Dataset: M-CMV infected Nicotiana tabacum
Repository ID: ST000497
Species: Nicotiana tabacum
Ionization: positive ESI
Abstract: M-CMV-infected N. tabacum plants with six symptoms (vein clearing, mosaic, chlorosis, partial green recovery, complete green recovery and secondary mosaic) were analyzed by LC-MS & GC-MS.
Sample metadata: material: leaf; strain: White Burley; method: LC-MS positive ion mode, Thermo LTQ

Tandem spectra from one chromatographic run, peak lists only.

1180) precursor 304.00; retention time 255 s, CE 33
286.79 100
285.25 7
198.98 18

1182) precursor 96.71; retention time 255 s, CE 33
96.91 100
68.90 1

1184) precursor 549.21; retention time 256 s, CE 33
531.93 17
530.90 5
352.09 100
351.45 35
189.98 76
174.13 30
172.16 10

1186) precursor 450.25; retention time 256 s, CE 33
433.42 100

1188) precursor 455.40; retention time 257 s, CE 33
439.48 4
438.53 6
437.47 16
436.80 8
413.53 5
412.21 5
411.21 40
397.82 3
394.22 2
386.13 2
385.40 8
368.35 5
367.47 12
328.38 7
327.22 100
323.31 4
311.26 5
309.60 2
293.25 6
257.12 3
239.24 4
192.47 2

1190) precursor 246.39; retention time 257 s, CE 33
229.25 17
228.31 100
202.27 5
105.97 15
101.99 11
87.88 13

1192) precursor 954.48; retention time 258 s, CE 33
922.49 11
831.55 18
830.79 3
793.45 8
792.42 100
791.48 11
761.47 2
760.48 9
759.86 3
669.50 8
639.48 8
627.48 8
626.87 2
611.51 3
595.20 2

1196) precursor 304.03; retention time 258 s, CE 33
286.95 100
286.26 25
285.19 11
199.05 19
110.95 2

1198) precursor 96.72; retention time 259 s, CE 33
96.94 72
95.89 100

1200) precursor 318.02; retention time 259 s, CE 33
301.18 7
300.14 14
299.21 9
289.24 7
286.18 3
285.14 5
283.99 2
283.05 100
281.58 4
271.06 4
265.21 69
264.60 16
261.15 2
256.49 3
247.28 60
229.29 3
184.96 70
180.96 3
167.19 6
144.79 16
126.97 3
120.95 2

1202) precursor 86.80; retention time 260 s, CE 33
86.83 100
69.01 1

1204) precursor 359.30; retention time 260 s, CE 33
318.36 3
317.29 26
316.36 5
314.25 9
313.27 100
312.24 8

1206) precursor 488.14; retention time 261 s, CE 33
470.49 4
434.92 4
223.00 100
166.97 5
149.08 42

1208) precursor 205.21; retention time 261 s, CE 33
187.98 6
187.14 100
186.15 50
172.95 3
169.90 30
168.99 8
148.97 7

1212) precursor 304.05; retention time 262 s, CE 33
286.82 100
285.19 7
199.10 16
135.07 2

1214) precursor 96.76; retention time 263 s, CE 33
96.85 100
94.93 1
69.02 1

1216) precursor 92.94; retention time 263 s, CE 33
92.84 100
75.05 1
60.85 35

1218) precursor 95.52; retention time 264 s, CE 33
95.94 100
94.93 49

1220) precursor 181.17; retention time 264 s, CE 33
164.00 6
163.02 92
162.06 7
160.91 3
153.09 3
149.01 11
145.10 10
139.02 7
137.00 3
135.99 3
135.02 69
133.96 100
133.00 74
131.99 7
124.95 2
122.92 5
121.08 6
106.93 9
94.96 6

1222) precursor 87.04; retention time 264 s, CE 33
86.84 100
68.95 2

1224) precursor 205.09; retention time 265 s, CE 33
187.96 7
187.07 100
186.08 56
169.98 29
168.90 9
149.10 7

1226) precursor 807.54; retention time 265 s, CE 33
775.57 47
684.47 20
652.37 3
645.43 100
613.48 39
522.36 5
492.30 3

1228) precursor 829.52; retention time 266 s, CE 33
798.51 40
797.46 100
753.51 4
676.54 4
675.51 3

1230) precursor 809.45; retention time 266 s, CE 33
777.59 11
776.52 49
775.55 100
685.46 6
684.44 10
652.44 4
647.54 5
646.47 29
645.51 50
615.63 3
614.54 15
613.59 27
612.98 2
522.44 3

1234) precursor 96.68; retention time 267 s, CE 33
96.91 77
95.74 100

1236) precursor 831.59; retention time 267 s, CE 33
800.46 4
799.49 28
798.49 100
797.64 20

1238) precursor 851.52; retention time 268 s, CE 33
831.51 14
830.78 2
829.60 2
820.52 42
819.40 100
776.50 3
775.56 5
669.46 5

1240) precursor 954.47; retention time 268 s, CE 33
922.57 6
831.57 9
793.53 3
792.47 100
774.58 3
760.48 7
669.54 7
639.51 11
627.49 9

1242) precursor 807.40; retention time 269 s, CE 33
776.30 2
775.43 100
684.45 6
652.33 5
645.48 14
644.84 4
613.43 29

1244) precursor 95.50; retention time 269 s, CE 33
95.84 100
94.87 43

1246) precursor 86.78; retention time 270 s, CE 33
86.81 100
68.90 1

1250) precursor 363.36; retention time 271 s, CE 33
346.37 23
345.39 100
344.43 5
327.37 2
317.26 3
316.14 2
277.32 5

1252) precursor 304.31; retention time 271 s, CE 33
286.82 100
286.02 5
285.33 6
199.08 13

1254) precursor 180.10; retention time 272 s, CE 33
163.05 100
162.12 13
161.10 9
152.11 3
150.97 7
147.88 5
146.93 3
135.09 17
134.05 76
133.00 81
132.02 21

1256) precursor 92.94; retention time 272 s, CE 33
92.78 100
90.81 1
74.92 2
60.85 36

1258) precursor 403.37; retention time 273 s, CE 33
386.33 22
385.32 100
384.28 10
360.35 4
359.34 25
358.42 16
357.27 64
356.27 6
339.14 4
314.19 3
313.23 17
235.16 9
234.08 69
216.03 7
208.13 6
191.10 2
190.09 18

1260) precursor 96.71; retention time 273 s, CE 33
96.89 100
68.90 1

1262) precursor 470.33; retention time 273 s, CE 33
453.33 100

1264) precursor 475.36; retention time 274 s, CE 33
467.23 8
458.38 12
457.41 100
456.39 19
432.27 18
431.29 73
429.34 17
428.20 8
416.43 13
407.44 13
405.25 25
398.39 16
387.11 18
385.73 6
347.24 27
329.30 15
327.95 14
318.07 7
286.51 7
280.33 12
277.08 13
238.97 11

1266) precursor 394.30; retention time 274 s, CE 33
377.08 100
209.12 90
191.14 11

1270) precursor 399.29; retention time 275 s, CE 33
382.43 10
381.28 85
380.33 62
367.37 29
366.16 23
363.26 21
362.44 17
355.06 15
340.38 24
339.28 100
338.37 23
330.17 15
326.76 13
325.20 11
310.35 27
309.33 36
308.31 17
285.03 12
281.34 16
260.23 13
198.12 13
191.12 10

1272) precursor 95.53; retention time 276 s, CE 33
95.81 100
94.90 50

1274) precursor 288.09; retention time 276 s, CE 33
271.13 3
270.21 16
269.28 10
252.98 100
235.20 2
217.10 2
199.08 4

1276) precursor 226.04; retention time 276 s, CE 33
209.10 100

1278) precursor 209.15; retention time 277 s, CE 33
136.07 3
135.03 35
134.02 100
133.05 32

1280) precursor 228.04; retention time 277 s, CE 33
211.19 3
210.11 100

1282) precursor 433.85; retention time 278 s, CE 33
416.26 22
415.22 70
401.43 5
400.65 3
398.42 26
397.42 100
389.30 4
388.22 5
387.26 6
381.02 3
380.23 3
379.31 22
372.64 3
365.54 4
335.49 3
333.47 3
323.17 3
321.20 3
289.40 3
265.26 3
231.27 5
225.18 7

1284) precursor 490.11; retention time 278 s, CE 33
473.33 100

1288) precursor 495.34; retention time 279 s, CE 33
478.42 25
477.33 100
476.47 38
473.37 6
464.44 8
462.30 15
451.42 27
449.35 16
448.23 34
438.46 15
436.48 8
421.37 20
420.37 53
413.72 17
346.99 12
329.23 16
328.40 7
327.37 72
326.08 9
325.22 7
269.13 10
255.30 33

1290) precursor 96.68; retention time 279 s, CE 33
96.86 100
69.02 2

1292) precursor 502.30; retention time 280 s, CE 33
484.12 24
449.33 54
431.41 18
413.31 7
395.46 3
305.24 6
287.25 100
269.32 86
259.29 14
243.30 3
229.27 5
227.27 6
221.14 3
213.23 7
203.24 7
199.26 6
191.08 5
187.09 3
185.16 4
173.12 4
171.08 4
163.02 3

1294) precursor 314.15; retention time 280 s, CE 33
194.05 2
192.98 36
192.06 100
134.99 50
134.09 36
132.98 5

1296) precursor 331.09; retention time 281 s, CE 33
316.07 6
314.31 52
313.35 100
312.47 50
302.40 5
299.24 7
298.18 19
295.31 20
294.33 3
287.23 3
286.16 3
285.12 7
284.17 8
283.26 5
277.46 3
268.44 6
257.15 33
255.15 4
252.81 4
194.16 4
134.06 5
122.11 10

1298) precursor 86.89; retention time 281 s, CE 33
86.83 100
68.90 1
58.91 1
57.96 1

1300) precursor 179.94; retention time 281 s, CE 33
180.18 3
163.06 100
162.17 17
160.94 14
152.19 2
151.04 12
147.98 5
146.99 5
136.93 5
135.04 5
133.92 46
133.00 99
131.92 29
123.14 3

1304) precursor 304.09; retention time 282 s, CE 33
286.74 100
285.24 6
199.01 19

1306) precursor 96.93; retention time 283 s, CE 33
96.84 100
68.95 2

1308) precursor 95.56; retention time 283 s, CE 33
95.92 100
94.96 41

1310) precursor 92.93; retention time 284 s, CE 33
92.90 100
74.88 2
73.85 1
60.78 39

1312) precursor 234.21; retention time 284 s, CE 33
217.01 100
215.18 2
198.99 3
151.00 3

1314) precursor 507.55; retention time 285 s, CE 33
490.56 5
489.43 20
461.44 4
460.38 6
330.35 5
329.43 30
328.41 15
327.36 100
309.18 7
203.06 16

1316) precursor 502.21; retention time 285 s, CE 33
484.39 3
483.39 4
466.91 10
465.83 4
449.55 10
448.95 4
431.41 7
383.38 3
305.10 24
287.42 100
286.78 20
269.34 41
259.39 6
245.38 3
243.26 5
229.35 8
221.23 5
213.05 4
207.15 5
203.17 4
191.26 3
173.07 4

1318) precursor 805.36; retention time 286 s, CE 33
773.40 100
771.69 3
643.32 94
611.45 70
490.37 3
487.37 2
